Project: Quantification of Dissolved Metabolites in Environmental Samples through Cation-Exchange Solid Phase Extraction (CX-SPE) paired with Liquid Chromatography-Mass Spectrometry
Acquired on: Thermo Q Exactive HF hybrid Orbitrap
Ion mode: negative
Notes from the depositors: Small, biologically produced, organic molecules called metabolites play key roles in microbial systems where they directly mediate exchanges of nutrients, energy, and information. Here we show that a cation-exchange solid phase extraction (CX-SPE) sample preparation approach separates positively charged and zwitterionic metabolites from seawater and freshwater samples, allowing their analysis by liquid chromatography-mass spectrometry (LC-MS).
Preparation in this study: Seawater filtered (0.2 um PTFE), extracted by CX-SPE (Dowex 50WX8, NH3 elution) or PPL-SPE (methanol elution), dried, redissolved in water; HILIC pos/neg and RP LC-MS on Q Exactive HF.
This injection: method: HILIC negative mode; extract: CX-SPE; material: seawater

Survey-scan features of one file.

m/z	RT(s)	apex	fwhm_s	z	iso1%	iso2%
177.078	317	2.1e5	9	-	-	-
97.040	317	2.0e5	9	-	-	-
138.066	317	1.9e5	9	-	-	-
201.510	317	1.7e5	20	2	25	-
189.078	317	1.6e5	19	-	-	-
67.029	317	1.6e5	12	-	-	-
94.040	317	1.1e5	6	-	-	-
156.056	317	8.8e4	10	-	-	-
84.019	317	8.1e4	22	-	-	-
191.057	317	6.9e4	7	-	-	-
244.029	317	6.4e4	16	-	-	-
187.073	317	6.1e4	7	-	-	-
120.019	317	6.0e4	7	-	-	-
201.089	317	5.8e4	6	-	-	-
100.003	317	4.8e4	4	-	-	-
117.045	317	4.3e4	22	-	-	-
152.035	317	4.2e4	16	-	-	-
168.030	317	4.0e4	80	-	-	-
390.176	318	1.5e5	14	-	-	-
149.076	318	6.5e4	8	-	-	-
190.999	319	6.5e4	15	-	-	-
196.025	319	6.5e4	18	-	-	-
199.007	319	4.6e4	75	-	-	-
185.154	319	4.5e4	24	-	-	-
219.908	320	5.3e4	10	-	-	-
152.071	320	5.3e4	24	-	-	-
61.009	320	4.2e4	20	-	-	-
117.055	321	2.4e5	19	-	-	-
101.035	321	4.1e4	11	-	-	-
312.173	321	4.0e4	7	-	-	-
172.121	322	1.1e5	15	-	-	-
217.909	322	5.4e4	11	-	-	-
285.271	322	4.1e4	28	-	-	-
148.113	323	5.9e4	33	-	-	-
226.010	323	5.0e4	11	-	-	-
183.008	324	1.6e5	18	-	-	-
228.034	324	1.1e5	19	-	-	-
227.136	324	6.6e4	16	-	-	-
328.156	324	5.7e4	96	-	-	-
212.130	325	5.3e4	10	-	-	-
182.046	326	4.6e4	26	-	-	-
99.044	326	4.4e4	47	-	-	-
134.864	327	7.2e4	104	-	-	-
149.046	328	1.3e5	8	-	-	-
126.904	328	9.4e4	20	-	-	-
133.059	328	5.6e4	6	-	-	-
215.002	329	5.3e4	15	-	-	-
122.035	330	2.2e5	8	-	-	-
123.067	330	1.5e5	8	-	-	-
134.071	330	1.2e5	7	-	-	-
206.013	330	6.4e4	14	-	-	-
188.057	330	6.0e4	9	-	-	-
230.105	330	5.8e4	13	-	-	-
155.035	330	5.0e4	31	-	-	-
201.089	330	4.8e4	30	-	-	-
258.044	330	4.7e4	18	-	-	-
137.046	330	4.6e4	8	-	-	-
164.046	330	4.6e4	8	-	-	-
241.085	330	4.0e4	9	-	-	-
133.065	332	7.2e4	20	-	-	-
112.051	333	4.3e4	11	-	-	-
134.020	334	2.5e5	13	-	-	-
61.027	335	6.8e4	26	-	-	-
171.102	335	6.6e4	68	-	-	-
194.940	335	6.4e4	6	-	-	-
217.017	335	6.3e4	16	-	-	-
212.002	335	3.9e4	12	-	-	-
169.834	336	7.1e4	10	-	-	-
239.113	336	4.5e4	222	-	-	-
127.075	336	4.4e4	112	-	-	-
78.973	336	4.3e4	65	-	-	-
229.018	337	4.4e4	36	-	-	-
155.946	337	4.4e4	30	-	-	-
212.134	338	5.9e4	18	-	-	-
199.073	338	4.9e4	13	-	-	-
379.138	338	4.3e4	39	-	-	-
88.003	338	3.9e4	47	-	-	-
194.004	339	1.0e5	30	-	-	-
312.173	339	4.9e4	26	-	-	-
94.996	339	4.7e4	33	-	-	-
108.995	339	4.4e4	101	-	-	-
122.967	340	1.3e5	66	-	-	-
141.001	340	1.2e5	11	-	-	-
238.128	340	7.2e4	35	-	-	-
61.002	341	1.5e5	6	-	-	-
154.014	341	6.5e4	18	-	-	-
136.862	342	4.3e4	25	-	-	-
181.025	342	4.0e4	20	-	-	-
227.130	343	5.7e4	25	-	-	-
113.060	343	5.4e4	33	-	-	-
143.107	345	2.1e5	231	-	-	-
201.998	345	1.2e5	13	-	-	-
137.940	346	2.0e5	272	-	-	-
263.917	346	5.3e4	11	-	-	-
166.014	346	4.9e4	42	-	-	-
61.037	346	4.5e4	6	-	-	-
202.991	346	1.1e5	23	2	35	-
221.984	346	5.8e4	13	-	-	-
244.029	346	5.7e4	11	-	-	-
90.009	347	1.8e5	5	-	-	-
193.073	347	4.7e4	19	-	-	-
205.050	347	4.5e4	15	-	-	-
152.035	347	4.1e4	21	-	-	-
164.046	347	4.0e4	10	-	-	-
168.495	348	1.4e5	20	-	-	-
218.897	348	4.4e4	51	-	-	-
167.053	349	1.3e5	14	-	-	-
216.497	350	9.0e4	22	-	-	-
146.500	350	8.3e4	16	-	-	-
250.145	350	4.0e4	40	-	-	-
74.961	350	3.9e4	9	-	-	-
61.002	351	1.3e5	6	-	-	-
156.066	351	7.2e4	135	-	-	-
90.027	351	5.9e4	22	-	-	-
167.836	351	4.8e4	42	-	-	-
191.009	352	2.4e5	28	-	-	-
337.331	352	6.6e4	57	-	-	-
122.035	354	1.9e5	7	-	-	-
116.024	354	1.4e5	6	-	-	-
108.019	354	1.1e5	10	-	-	-
237.089	354	5.8e4	9	-	-	-
61.027	354	5.5e4	24	-	-	-
117.045	354	5.1e4	19	-	-	-
121.059	354	4.0e4	8	-	-	-
61.996	355	2.7e5	12	-	-	-
90.009	355	1.6e5	7	-	-	-
184.007	356	9.4e4	20	-	-	-
153.981	357	1.1e5	15	-	-	-
212.131	357	5.7e4	8	-	-	-
275.093	357	4.4e4	68	-	-	-
141.001	358	1.2e5	10	-	-	-
101.023	358	1.1e5	37	-	-	-
91.039	358	6.9e4	23	-	-	-
188.986	358	5.3e4	12	-	-	-
97.999	359	8.4e4	8	-	-	-
76.987	359	5.2e4	8	-	-	-
225.077	359	4.8e4	65	-	-	-
239.093	359	4.1e4	22	-	-	-
197.999	359	7.4e4	28	-	-	-
191.511	359	4.7e4	26	-	-	-
94.997	359	4.4e4	21	-	-	-
79.956	360	2.5e5	62	-	-	-
226.018	360	1.4e5	19	-	-	-
120.045	360	1.3e5	24	-	-	-
165.039	361	4.8e4	22	-	-	-
95.068	362	5.2e4	22	-	-	-
205.007	362	4.3e4	30	-	-	-
137.024	363	7.7e4	15	-	-	-
260.130	363	7.0e4	26	-	-	-
176.986	363	4.3e4	12	-	-	-
228.070	363	3.9e4	22	-	-	-
188.004	365	8.7e4	22	-	-	-
200.886	365	5.6e4	84	-	-	-
243.088	365	4.6e4	24	-	-	-
224.013	366	1.1e5	86	-	-	-
107.060	366	8.9e4	32	-	-	-
202.884	366	5.2e4	87	-	-	-
386.183	366	4.0e4	54	-	-	-
141.001	367	1.2e5	9	-	-	-
191.093	368	8.7e4	11	-	-	-
212.019	368	6.5e4	47	-	-	-
242.104	368	6.4e4	5	-	-	-
240.089	368	3.9e4	8	-	-	-
66.009	369	2.9e5	6	-	-	-
123.067	369	2.2e5	7	-	-	-
134.071	369	2.1e5	7	-	-	-
108.019	369	1.8e5	6	-	-	-
161.083	369	1.7e5	6	-	-	-
67.029	369	1.7e5	10	-	-	-
167.053	369	1.4e5	21	-	-	-
160.062	369	1.3e5	8	-	-	-
109.051	369	1.2e5	7	-	-	-
76.987	369	1.2e5	5	-	-	-
135.056	369	1.1e5	8	-	-	-
69.008	369	1.1e5	8	-	-	-
79.029	369	1.0e5	9	-	-	-
94.040	369	1.0e5	7	-	-	-
84.044	369	7.7e4	10	-	-	-
176.057	369	7.1e4	10	-	-	-
76.003	369	6.0e4	6	-	-	-
227.105	369	5.5e4	13	-	-	-
178.073	369	5.1e4	20	-	-	-
178.062	369	4.8e4	7	-	-	-
83.043	369	4.7e4	16	-	-	-
93.019	369	4.7e4	13	-	-	-
68.024	369	4.0e4	19	-	-	-
146.054	370	6.3e4	27	-	-	-
141.001	371	1.2e5	55	-	-	-
174.078	371	1.2e5	6	-	-	-
156.056	371	9.7e4	22	-	-	-
107.037	371	9.5e4	10	-	-	-
146.035	371	9.4e4	6	-	-	-
258.922	371	4.9e4	17	-	-	-
241.085	371	4.4e4	13	-	-	-
205.073	371	4.2e4	5	-	-	-
182.047	371	4.0e4	7	-	-	-
185.045	372	8.1e4	44	-	-	-
117.019	372	6.3e4	15	-	-	-
61.004	372	4.6e4	11	-	-	-
94.997	372	4.3e4	11	-	-	-
61.001	373	2.7e5	14	-	-	-
219.008	373	7.2e4	15	-	-	-
269.104	373	4.0e4	41	-	-	-
122.024	374	3.9e4	39	-	-	-
61.996	374	3.0e5	10	-	-	-
212.132	374	7.6e4	24	-	-	-
61.027	374	7.5e4	13	-	-	-
170.082	374	5.0e4	115	-	-	-
220.895	374	4.4e4	32	-	-	-
223.018	377	1.7e5	14	-	-	-
386.183	377	4.1e4	8	-	-	-
123.067	378	1.9e5	5	-	-	-
254.013	378	1.5e5	18	-	-	-
228.089	378	9.4e4	16	-	-	-
93.045	378	6.9e4	16	-	-	-
191.057	378	5.8e4	10	-	-	-
170.101	378	4.9e4	88	-	-	-
135.019	378	4.0e4	8	-	-	-
164.057	378	4.0e4	15	-	-	-
151.051	378	4.0e4	35	-	-	-
146.072	379	2.5e5	16	-	-	-
94.029	379	1.1e5	23	-	-	-
158.046	379	9.5e4	5	-	-	-
98.035	379	7.4e4	14	-	-	-
164.046	379	6.7e4	16	-	-	-
187.073	379	6.5e4	21	-	-	-
125.071	379	5.3e4	18	-	-	-
197.083	379	4.7e4	29	-	-	-
215.093	379	4.6e4	29	-	-	-
88.039	379	3.9e4	32	-	-	-
241.218	379	3.9e4	25	-	-	-
224.093	380	7.5e4	29	-	-	-
212.017	380	7.3e4	15	-	-	-
199.062	380	5.3e4	14	-	-	-
241.085	380	5.0e4	13	-	-	-
131.043	380	4.6e4	21	-	-	-
177.078	383	3.0e5	5	-	-	-
135.067	383	3.0e5	5	-	-	-
96.056	383	3.0e5	9	-	-	-
108.056	383	2.9e5	4	-	-	-
173.083	383	2.8e5	8	-	-	-
111.055	383	2.8e5	13	-	-	-
144.056	383	2.7e5	11	-	-	-
65.997	383	2.6e5	5	-	-	-
123.067	383	2.6e5	9	-	-	-
108.019	383	2.5e5	8	-	-	-
138.066	383	2.5e5	10	-	-	-
116.024	383	2.5e5	4	-	-	-
189.078	383	2.5e5	8	-	-	-
198.078	383	2.5e5	8	-	-	-
149.046	383	2.4e5	4	-	-	-
134.071	383	2.3e5	8	-	-	-
121.040	383	2.3e5	4	-	-	-
162.078	383	2.3e5	8	-	-	-
99.019	383	2.1e5	23	-	-	-
160.051	383	2.0e5	8	-	-	-
190.073	383	1.9e5	8	-	-	-
119.060	383	1.9e5	7	-	-	-
202.073	383	1.9e5	8	-	-	-
89.013	383	1.9e5	10	-	-	-
160.062	383	1.8e5	12	-	-	-
187.062	383	1.7e5	14	-	-	-
97.040	383	1.7e5	19	-	-	-
104.024	383	1.6e5	8	-	-	-
200.094	383	1.6e5	15	-	-	-
216.089	383	1.6e5	8	-	-	-
69.008	383	1.6e5	8	-	-	-
174.078	383	1.6e5	8	-	-	-
161.046	383	1.6e5	8	-	-	-
201.078	383	1.5e5	13	-	-	-
173.046	383	1.5e5	20	-	-	-
185.083	383	1.5e5	28	-	-	-
183.067	383	1.4e5	12	-	-	-
225.089	383	1.4e5	8	-	-	-
167.053	383	1.4e5	9	-	-	-
204.089	383	1.4e5	4	-	-	-
148.062	383	1.4e5	8	-	-	-
76.987	383	1.4e5	5	-	-	-
119.024	383	1.4e5	8	-	-	-
165.077	383	1.3e5	12	-	-	-
146.035	383	1.2e5	8	-	-	-
174.067	383	1.2e5	4	-	-	-
201.089	383	1.2e5	8	-	-	-
152.046	383	1.2e5	4	-	-	-
111.019	383	1.2e5	21	-	-	-
158.072	383	1.1e5	24	-	-	-
125.035	383	1.1e5	23	-	-	-
243.100	383	1.1e5	8	-	-	-
199.074	383	1.1e5	13	-	-	-
188.094	383	1.1e5	16	-	-	-
164.082	383	1.0e5	5	-	-	-
151.062	383	1.0e5	12	-	-	-
203.093	383	1.0e5	8	-	-	-
237.090	383	1.0e5	22	-	-	-
230.105	383	1.0e5	4	-	-	-
117.020	383	9.9e4	9	-	-	-
115.029	383	9.6e4	14	-	-	-
239.105	383	9.6e4	12	-	-	-
137.046	383	9.3e4	9	-	-	-
95.060	383	9.1e4	14	-	-	-
84.019	383	9.0e4	14	-	-	-
138.030	383	8.8e4	15	-	-	-
135.030	383	8.7e4	26	-	-	-
176.082	383	8.6e4	20	-	-	-
142.040	383	8.5e4	10	-	-	-
139.050	383	8.4e4	10	-	-	-
150.030	383	8.3e4	4	-	-	-
149.083	383	8.0e4	13	-	-	-
227.105	383	7.7e4	23	-	-	-
155.035	383	7.7e4	24	-	-	-
255.100	383	7.5e4	29	-	-	-
200.057	383	7.4e4	15	-	-	-
76.003	383	7.3e4	20	-	-	-
211.074	383	7.3e4	12	-	-	-
182.047	383	7.2e4	10	-	-	-
146.046	383	7.1e4	12	-	-	-
218.105	383	6.9e4	11	-	-	-
242.105	383	6.8e4	13	-	-	-
117.045	383	6.8e4	17	-	-	-
126.030	383	6.0e4	11	-	-	-
94.004	383	6.0e4	30	-	-	-
176.094	383	5.9e4	13	-	-	-
240.089	383	5.7e4	8	-	-	-
189.089	383	5.7e4	28	-	-	-
193.073	383	5.5e4	18	-	-	-
260.130	383	5.3e4	23	-	-	-
96.044	383	5.3e4	48	-	-	-
136.862	383	4.4e4	32	-	-	-
129.030	383	4.2e4	16	-	-	-
181.051	383	4.2e4	6	-	-	-
94.040	384	1.1e5	8	-	-	-
112.039	384	7.3e4	24	-	-	-
180.077	384	4.1e4	31	-	-	-
183.983	385	9.0e4	20	-	-	-
156.944	386	4.3e4	15	-	-	-
210.078	387	1.3e5	15	-	-	-
293.176	387	9.6e4	162	-	-	-
188.057	387	9.4e4	16	-	-	-
205.073	387	7.6e4	15	-	-	-
188.939	387	6.4e4	24	-	-	-
252.101	387	5.7e4	13	-	-	-
178.062	387	4.6e4	18	-	-	-
151.070	387	4.2e4	12	-	-	-
108.044	387	4.0e4	28	-	-	-
61.996	388	2.8e5	8	-	-	-
117.055	388	1.1e5	40	-	-	-
157.025	388	9.6e4	12	-	-	-
179.057	388	6.3e4	30	-	-	-
61.027	388	6.0e4	8	-	-	-
178.054	388	5.1e4	107	-	-	-
130.050	388	4.5e4	52	-	-	-
115.050	388	4.2e4	16	-	-	-
139.975	388	4.1e4	8	-	-	-
149.060	389	1.2e5	25	-	-	-
140.046	389	6.5e4	16	-	-	-
94.962	389	4.7e4	54	-	-	-
326.188	389	4.3e4	69	-	-	-
226.010	390	5.2e4	70	-	-	-
100.960	390	4.9e4	73	-	-	-
95.013	390	4.4e4	23	-	-	-
197.009	390	4.2e4	10	-	-	-
288.910	390	4.1e4	29	-	-	-
227.057	390	4.0e4	29	-	-	-
227.116	391	6.3e4	33	-	-	-
161.002	391	5.3e4	11	-	-	-
194.053	391	4.1e4	19	-	-	-
232.925	392	1.2e5	31	-	-	-
281.249	392	7.2e4	49	-	-	-
250.145	392	4.6e4	29	-	-	-
312.012	393	5.9e4	35	-	-	-
154.061	393	4.9e4	16	-	-	-
185.154	393	4.3e4	36	-	-	-
166.014	394	4.4e4	26	-	-	-
379.138	394	4.1e4	43	-	-	-
153.030	394	4.0e4	11	-	-	-
167.053	395	1.3e5	15	-	-	-
159.077	395	5.6e4	21	-	-	-
419.187	395	4.4e4	13	-	-	-
184.001	396	4.4e4	18	-	-	-
149.986	397	7.1e4	61	-	-	-
124.001	397	3.9e4	53	-	-	-
229.063	398	7.0e4	60	-	-	-
265.148	398	6.9e4	13	-	-	-
157.086	398	5.5e4	51	-	-	-
240.516	398	5.4e4	8	-	-	-
114.935	399	3.0e5	28	-	-	-
61.002	399	2.3e5	5	-	-	-
79.956	399	2.3e5	33	-	-	-
139.998	399	1.5e5	9	-	-	-
152.002	399	5.9e4	9	-	-	-
313.932	399	4.0e4	27	-	-	-
152.035	399	3.9e4	38	-	-	-
110.939	400	5.2e4	44	-	-	-
61.116	401	1.9e5	14	-	-	-
421.170	401	5.3e4	24	-	-	-
94.962	401	4.1e4	22	-	-	-
188.994	402	2.8e5	19	2	19	-
389.047	402	1.4e5	11	-	-	-
284.981	402	6.3e4	23	-	-	-
212.016	402	4.7e4	8	-	-	-
